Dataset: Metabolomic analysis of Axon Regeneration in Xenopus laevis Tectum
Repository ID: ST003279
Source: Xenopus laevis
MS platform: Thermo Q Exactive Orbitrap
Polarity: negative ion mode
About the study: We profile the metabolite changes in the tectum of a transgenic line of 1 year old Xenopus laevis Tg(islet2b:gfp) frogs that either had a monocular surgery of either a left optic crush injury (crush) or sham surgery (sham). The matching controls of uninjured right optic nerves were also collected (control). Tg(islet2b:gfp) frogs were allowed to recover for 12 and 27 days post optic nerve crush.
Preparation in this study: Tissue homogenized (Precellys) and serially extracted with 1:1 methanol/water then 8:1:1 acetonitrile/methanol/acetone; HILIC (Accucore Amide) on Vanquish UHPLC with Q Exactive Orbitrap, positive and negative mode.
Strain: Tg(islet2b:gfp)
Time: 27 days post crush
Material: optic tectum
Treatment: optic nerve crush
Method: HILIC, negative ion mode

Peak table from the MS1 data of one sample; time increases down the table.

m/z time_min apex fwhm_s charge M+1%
117.0182 4.57 2.0e5 21 - -
135.0289 4.57 1.3e5 31 - -
181.0807 4.57 8.8e4 18 - -
143.0340 4.57 5.5e4 15 - -
115.0389 4.58 1.4e5 14 - -
197.8023 4.60 1.3e5 18 - -
497.7264 4.60 1.3e5 28 - -
91.4903 4.60 1.3e5 10 - -
90.5182 4.60 1.2e5 10 - -
211.0647 4.60 1.2e5 8 - -
164.9265 4.60 6.5e4 14 - -
222.0801 4.60 6.1e4 7 - -
89.0231 4.62 2.9e5 89 - -
90.9784 4.62 2.0e5 10 - -
91.0522 4.62 1.6e5 12 - -
92.9736 4.62 1.5e5 104 - -
178.9766 4.62 6.4e4 5 - -
80.9730 4.64 3.0e5 5 - -
90.9525 4.64 1.6e5 9 - -
159.8443 4.64 1.4e5 36 - -
174.0451 4.64 5.3e4 8 - -
87.7173 4.65 1.4e5 73 - -
160.0221 4.65 7.5e4 14 - -
293.1762 4.65 5.6e4 4 - -
495.7297 4.67 6.6e4 28 - -
133.0132 4.67 6.1e4 4 - -
131.0703 4.67 4.6e4 8 - -
155.8647 4.69 1.7e5 8 - -
117.0546 4.69 9.0e4 65 - -
499.7235 4.71 1.7e5 14 - -
501.7203 4.71 1.1e5 14 - -
158.0814 4.71 6.7e4 10 - -
297.8692 4.71 4.8e4 8 - -
153.8676 4.72 2.7e5 6 - -
98.0235 4.72 1.3e5 86 - -
164.8386 4.72 8.3e4 7 - -
129.0182 4.72 7.0e4 20 - -
169.8732 4.72 4.0e4 7 - -
172.0832 4.74 1.3e5 17 - -
253.8268 4.74 1.1e5 30 - -
206.8398 4.74 7.5e4 9 - -
159.8587 4.74 4.6e4 7 - -
87.7122 4.76 8.7e4 8 - -
192.0508 4.76 7.8e4 43 - -
134.0462 4.76 7.6e4 15 - -
437.6875 4.78 2.0e5 17 - -
223.8492 4.78 1.9e5 9 - -
413.6501 4.78 1.7e5 12 - -
265.8511 4.78 1.5e5 7 - -
156.0558 4.78 1.0e5 15 - -
179.8413 4.78 9.4e4 30 - -
235.9260 4.79 2.9e5 21 - -
121.0131 4.79 1.8e5 97 - -
197.8124 4.79 1.7e5 5 - -
177.8441 4.79 1.5e5 9 - -
411.6531 4.79 1.5e5 4 - -
162.8407 4.79 1.3e5 8 - -
181.8369 4.79 1.0e5 32 - -
188.9325 4.79 7.8e4 8 - -
228.9939 4.79 6.4e4 25 - -
126.9793 4.79 6.1e4 6 - -
87.7169 4.81 1.4e5 14 - -
789.4484 4.81 1.3e5 7 - -
299.8662 4.81 5.3e4 14 - -
182.8960 4.81 4.4e4 6 - -
91.4906 4.83 1.2e5 39 - -
87.7174 4.83 8.4e4 27 - -
176.8362 4.83 6.5e4 7 - -
203.9467 4.85 5.2e4 12 - -
443.6785 4.86 2.6e5 15 - -
91.8757 4.86 9.0e4 6 - -
144.9909 4.86 8.6e4 39 - -
415.6471 4.88 1.1e5 23 - -
445.6756 4.88 9.5e4 15 - -
133.0397 4.88 9.1e4 19 - -
297.9591 4.90 1.2e5 43 - -
125.0233 4.90 6.3e4 9 - -
164.1016 4.91 1.8e5 36 - -
219.8450 4.91 6.5e4 20 - -
70.6194 4.91 3.3e4 6 - -
179.8397 4.93 1.2e5 23 - -
162.8412 4.93 9.1e4 12 - -
164.9265 4.93 7.5e4 15 - -
134.0715 4.93 4.5e4 7 - -
80.9731 4.95 2.3e5 9 - -
469.7127 4.95 1.8e5 9 - -
177.8442 4.95 1.7e5 4 - -
172.0912 4.95 1.7e5 12 - -
467.7156 4.95 1.7e5 8 - -
471.7097 4.95 1.4e5 14 - -
211.8305 4.95 9.2e4 21 - -
267.8482 4.95 8.2e4 16 - -
381.1604 4.95 6.3e4 6 - -
208.8368 4.95 4.4e4 7 - -
256.8220 4.97 1.3e5 8 - -
261.8131 4.97 1.1e5 20 - -
258.8191 4.97 1.1e5 22 - -
160.0221 4.97 4.9e4 9 - -
171.8598 4.98 2.9e5 6 - -
131.9146 4.98 2.3e5 5 - -
172.8418 4.98 2.0e5 13 - -
169.8330 4.98 1.6e5 8 - -
173.9255 4.98 1.1e5 10 - -
160.9176 4.98 9.7e4 4 - -
164.8379 4.98 6.0e4 10 - -
635.7074 4.98 4.6e4 6 - -
180.8918 5.00 1.2e5 5 - -
87.7182 5.00 8.0e4 29 - -
139.0126 5.00 5.6e4 10 - -
158.9902 5.02 3.2e5 8 - -
187.0970 5.02 8.3e4 10 - -
107.0224 5.02 7.4e4 46 - -
150.8858 5.02 6.8e4 13 - -
132.8990 5.04 2.8e5 12 - -
137.8908 5.04 2.5e5 6 - -
102.9556 5.04 1.8e5 42 - -
244.0957 5.04 1.7e5 12 - -
164.8387 5.04 9.4e4 6 - -
162.8415 5.04 8.7e4 8 - -
126.9793 5.04 7.0e4 7 - -
165.8364 5.04 6.6e4 10 - -
152.8840 5.04 6.2e4 17 - -
90.9863 5.05 3.0e5 6 - -
91.0183 5.05 2.2e5 13 - -
213.8795 5.05 1.1e5 16 - -
162.9816 5.05 5.8e4 12 - -
92.9268 5.07 1.5e5 34 - -
90.9327 5.07 1.4e5 5 - -
94.9238 5.07 1.1e5 9 - -
116.0342 5.07 1.0e5 17 - -
70.9448 5.07 4.1e4 5 - -
91.0177 5.09 2.5e5 6 - -
130.0499 5.09 1.2e5 44 - -
143.0341 5.09 6.0e4 7 - -
117.9180 5.09 5.9e4 15 - -
293.1762 5.09 4.6e4 16 - -
116.9197 5.11 2.5e5 8 - -
146.9209 5.11 2.1e5 5 - -
117.9276 5.11 2.1e5 17 - -
167.8359 5.11 1.8e5 17 - -
157.8618 5.11 1.7e5 7 - -
138.8891 5.11 1.6e5 6 - -
154.8679 5.11 1.4e5 12 - -
309.9874 5.11 1.3e5 14 - -
156.8649 5.11 1.2e5 15 - -
118.9237 5.11 1.0e5 20 - -
190.9207 5.11 9.2e4 17 - -
113.9251 5.11 8.9e4 20 - -
87.7185 5.11 8.2e4 16 - -
253.8269 5.11 6.8e4 8 - -
177.8972 5.11 6.0e4 12 - -
114.9329 5.12 1.1e5 13 - -
133.9226 5.12 9.6e4 13 - -
90.5178 5.12 9.4e4 24 - -
173.9255 5.12 6.7e4 9 - -
161.0713 5.12 4.8e4 19 - -
110.8978 5.16 1.4e5 17 - -
128.0343 5.16 5.9e4 20 - -
126.9793 5.16 5.5e4 10 - -
108.9008 5.18 2.0e5 14 - -
130.9566 5.18 1.9e5 7 - -
318.0190 5.18 1.4e5 18 - -
160.9175 5.18 7.1e4 18 - -
222.0801 5.18 7.1e4 8 - -
87.7193 5.18 7.0e4 15 - -
90.9864 5.19 3.1e5 4 - -
91.0265 5.19 2.4e5 4 - -
72.9918 5.19 5.3e4 9 - -
265.8511 5.21 9.1e4 6 - -
256.0496 5.21 9.0e4 9 - -
132.8668 5.21 8.8e4 8 - -
87.7205 5.21 6.9e4 9 - -
250.1117 5.21 6.1e4 5 - -
144.9765 5.21 5.8e4 9 - -
219.0904 5.21 5.1e4 6 - -
90.9793 5.23 3.2e5 6 - -
286.0812 5.23 2.2e5 6 - -
91.0255 5.23 1.6e5 6 - -
150.8887 5.23 1.5e5 9 - -
158.9383 5.23 9.0e4 24 - -
163.8966 5.23 8.0e4 40 - -
104.9527 5.23 7.6e4 16 - -
193.9262 5.23 7.3e4 7 - -
138.0187 5.23 6.3e4 13 - -
182.8340 5.23 3.3e4 8 - -
90.9867 5.25 2.3e5 8 - -
120.9267 5.25 1.4e5 21 - -
120.9278 5.25 3.5e4 14 - -
194.9054 5.26 1.6e5 26 - -
212.9207 5.26 1.1e5 15 - -
134.8962 5.33 7.3e4 5 - -
91.4907 5.33 6.1e4 15 - -
87.7211 5.33 5.4e4 15 - -
68.9944 5.33 5.0e4 16 - -
135.0749 5.35 3.2e5 8 - -
91.0268 5.35 1.4e5 8 - -
215.0326 5.35 9.2e4 10 - -
208.9343 5.35 5.9e4 15 - -
213.8795 5.35 4.7e4 4 - -
135.0302 5.35 4.5e4 17 - -
137.0905 5.35 3.3e4 9 - -
217.0295 5.35 3.0e4 6 - -
134.0462 5.35 2.9e4 9 - -
186.9176 5.37 3.7e4 13 - -
164.8351 5.39 2.2e5 4 - -
90.9102 5.39 3.7e4 9 - -
90.9792 5.40 2.6e5 6 - -
158.8457 5.40 1.2e5 4 - -
82.9529 5.42 2.7e5 5 - -
172.0835 5.42 2.7e5 7 - -
130.9568 5.42 2.4e5 3 - -
250.1120 5.42 2.0e5 6 - -
156.0559 5.42 1.9e5 5 - -
259.8166 5.42 1.8e5 8 - -
172.0908 5.42 1.8e5 6 - -
155.8734 5.42 1.6e5 6 - -
235.9262 5.42 1.6e5 7 - -
140.9852 5.42 1.5e5 4 - -
236.0961 5.42 1.3e5 6 - -
222.0803 5.42 1.3e5 6 - -
231.9317 5.42 1.2e5 7 - -
206.0127 5.42 1.2e5 7 - -
135.9701 5.42 1.2e5 7 - -
321.2111 5.42 1.1e5 6 - -
180.9726 5.42 1.1e5 6 - -
159.8445 5.42 8.3e4 6 - -
196.9465 5.42 7.7e4 19 - -
172.0644 5.42 7.1e4 6 - -
127.0003 5.42 6.9e4 7 - -
142.9809 5.42 6.7e4 6 - -
252.1090 5.42 6.6e4 7 - -
244.9855 5.42 6.6e4 24 - -
182.0220 5.42 6.0e4 24 - -
219.0905 5.42 6.0e4 10 - -
264.1359 5.42 5.1e4 5 - -
789.4621 5.42 4.3e4 8 - -
114.9888 5.42 3.2e4 10 - -
148.0066 5.44 2.0e5 6 - -
381.1608 5.44 1.4e5 7 - -
249.9420 5.44 1.1e5 6 - -
169.8734 5.44 6.7e4 8 - -
228.9941 5.44 6.1e4 8 - -
203.9468 5.44 3.0e4 7 - -
87.7243 5.46 3.1e4 6 - -
235.0838 5.47 3.1e5 6 - -
123.9011 5.47 2.8e5 7 - -
91.0115 5.47 2.5e5 6 - -
189.8577 5.47 2.2e5 5 - -
204.9438 5.47 2.1e5 4 - -
126.8800 5.47 2.1e5 6 - -
189.9311 5.47 2.0e5 8 - -
232.1092 5.47 1.7e5 7 - -
146.9378 5.47 1.6e5 5 - -
128.8772 5.47 1.3e5 5 - -
258.0469 5.47 1.3e5 8 - -
125.8983 5.47 1.2e5 5 - -
90.9797 5.47 1.1e5 4 - -
184.8861 5.47 1.0e5 7 - -
168.8749 5.47 8.1e4 7 - -
297.8695 5.47 7.5e4 6 - -
182.8962 5.47 7.5e4 6 - -
171.8705 5.47 7.4e4 5 - -
186.8831 5.47 6.9e4 5 - -
188.9327 5.47 6.2e4 6 - -
245.9474 5.47 5.3e4 7 - -
258.8190 5.47 4.8e4 5 - -
179.9022 5.47 4.7e4 12 - -
90.9331 5.47 4.3e4 8 - -
194.1031 5.47 3.9e4 7 - -
285.9090 5.56 1.4e4 5 - -
238.8583 5.56 9.5e3 4 - -
172.8673 5.58 2.9e5 5 - -
123.9010 5.58 1.2e5 3 - -
180.9724 5.58 8.1e4 4 - -
135.0749 5.58 5.3e4 5 - -
174.8643 5.58 4.0e4 6 - -
293.1776 5.58 1.2e4 4 - -
191.9314 5.58 1.2e4 5 - -
145.9408 5.58 7.4e3 16 - -
158.9903 5.60 3.4e5 4 - -
223.0498 5.60 3.3e5 4 - -
137.0082 5.60 3.1e5 3 - -
125.8993 5.60 2.8e5 4 - -
173.0845 5.60 2.7e5 4 1 13
180.8991 5.60 2.5e5 5 - -
148.0066 5.60 2.4e5 4 - -
84.9500 5.60 2.3e5 4 - -
125.8981 5.60 2.1e5 4 - -
235.0836 5.60 2.1e5 4 - -
381.1606 5.60 1.8e5 4 1 13
182.0220 5.60 1.5e5 4 - -
157.8718 5.60 1.4e5 4 - -
250.1118 5.60 1.3e5 4 1 16
222.0802 5.60 1.3e5 4 - -
299.0695 5.60 1.2e5 4 - -
232.1091 5.60 1.2e5 4 - -
236.0960 5.60 1.2e5 4 - -
156.0559 5.60 1.2e5 4 - -
127.8964 5.60 1.1e5 4 - -
206.0126 5.60 1.1e5 4 - -
204.9438 5.60 1.0e5 5 - -
179.0555 5.60 9.4e4 4 - -
245.0435 5.60 9.1e4 4 - -
223.7983 5.60 9.1e4 4 1 26
246.1249 5.60 9.0e4 4 - -
260.1407 5.60 8.9e4 4 - -
244.0959 5.60 8.8e4 4 - -
182.8962 5.60 7.5e4 5 - -
220.0494 5.60 7.3e4 4 - -
221.8004 5.60 7.1e4 4 - -
157.8702 5.60 6.7e4 4 - -
68.9945 5.60 6.5e4 4 - -
162.9021 5.60 6.4e4 4 - -
269.0382 5.60 6.1e4 5 - -
144.9765 5.60 5.7e4 4 - -
159.8687 5.60 5.6e4 4 - -
100.0029 5.60 5.5e4 8 - -
184.0191 5.60 5.2e4 4 - -
92.9268 5.60 5.0e4 8 - -
307.9608 5.60 4.3e4 4 - -
126.9349 5.60 4.2e4 4 - -
248.8872 5.60 4.2e4 4 - -
209.0614 5.60 4.0e4 4 - -
164.8992 5.60 3.8e4 5 - -
321.2108 5.60 3.8e4 4 - -
254.7626 5.60 3.7e4 4 - -
219.0903 5.60 3.7e4 5 - -
272.0093 5.60 3.7e4 7 - -
224.0774 5.60 3.6e4 4 - -
194.9149 5.60 3.6e4 4 - -
105.9593 5.60 3.5e4 4 - -
238.0931 5.60 3.5e4 5 - -
116.9274 5.60 3.5e4 5 - -
248.0721 5.60 3.4e4 5 - -
228.9941 5.60 3.3e4 4 - -
246.0929 5.60 3.3e4 4 - -
254.1069 5.60 3.3e4 4 - -
263.0179 5.60 2.8e4 7 - -
391.1892 5.60 2.7e4 5 - -
257.9192 5.60 2.7e4 4 - -
305.9636 5.60 2.7e4 5 - -
328.1285 5.60 2.7e4 4 - -
181.8993 5.60 2.5e4 6 - -
423.2076 5.60 2.5e4 5 - -
194.9239 5.60 2.3e4 4 - -
231.0711 5.60 2.2e4 6 - -
72.9919 5.60 2.1e4 6 - -
247.0404 5.60 2.1e4 5 - -
250.8843 5.60 2.0e4 4 - -
287.1517 5.60 1.9e4 5 - -
271.0351 5.60 1.8e4 5 - -
121.0034 5.60 1.7e4 6 - -
265.1482 5.60 1.6e4 6 - -
298.0968 5.60 1.6e4 5 - -
325.1849 5.60 1.6e4 4 - -
344.9793 5.60 1.6e4 5 - -
140.9118 5.60 1.5e4 5 - -
314.1129 5.60 1.5e4 4 - -
91.4912 5.60 1.5e4 6 - -
275.0076 5.60 1.4e4 7 - -
160.9536 5.60 1.3e4 6 - -
274.0063 5.60 1.2e4 4 - -
102.9557 5.63 2.8e5 7 - -
104.9528 5.63 1.1e5 5 - -
90.9793 5.63 1.1e5 7 - -
311.1692 5.63 1.1e4 8 - -
173.0846 5.67 8.8e4 3 - -
173.0910 5.70 1.9e5 6 - -
134.8648 5.73 2.9e5 6 - -
178.9767 5.73 1.5e4 9 - -
185.0757 5.75 2.1e5 4 - -
179.0555 5.75 1.2e5 6 - -
127.0003 5.75 7.8e4 4 - -
254.1247 5.75 5.9e4 5 - -
156.0559 5.75 4.6e4 6 - -
135.0749 5.75 4.1e4 5 - -
146.9378 5.75 3.7e4 6 - -
264.1357 5.75 3.7e4 5 - -
293.0495 5.75 3.6e4 6 - -
119.0340 5.75 3.1e4 5 - -
117.0183 5.75 3.1e4 6 - -
248.8872 5.75 3.1e4 4 - -
297.9594 5.75 2.6e4 6 - -
326.9037 5.75 2.6e4 6 - -
130.9567 5.75 2.0e4 10 - -
164.8992 5.75 2.0e4 5 - -
87.7169 5.75 1.7e4 9 - -
178.8148 5.75 1.7e4 9 - -
184.0191 5.75 1.6e4 9 - -
257.9193 5.75 1.6e4 5 - -
146.0450 5.75 1.6e4 7 - -
322.8934 5.75 1.5e4 8 - -
256.7602 5.75 1.5e4 9 - -
182.9880 5.75 1.5e4 6 - -
222.0465 5.75 1.5e4 6 - -
123.0474 5.75 1.3e4 6 - -
992.8356 5.75 1.3e4 8 - -
275.0076 5.75 1.2e4 5 - -
87.7188 5.75 1.2e4 5 - -
118.0401 5.75 1.2e4 9 - -
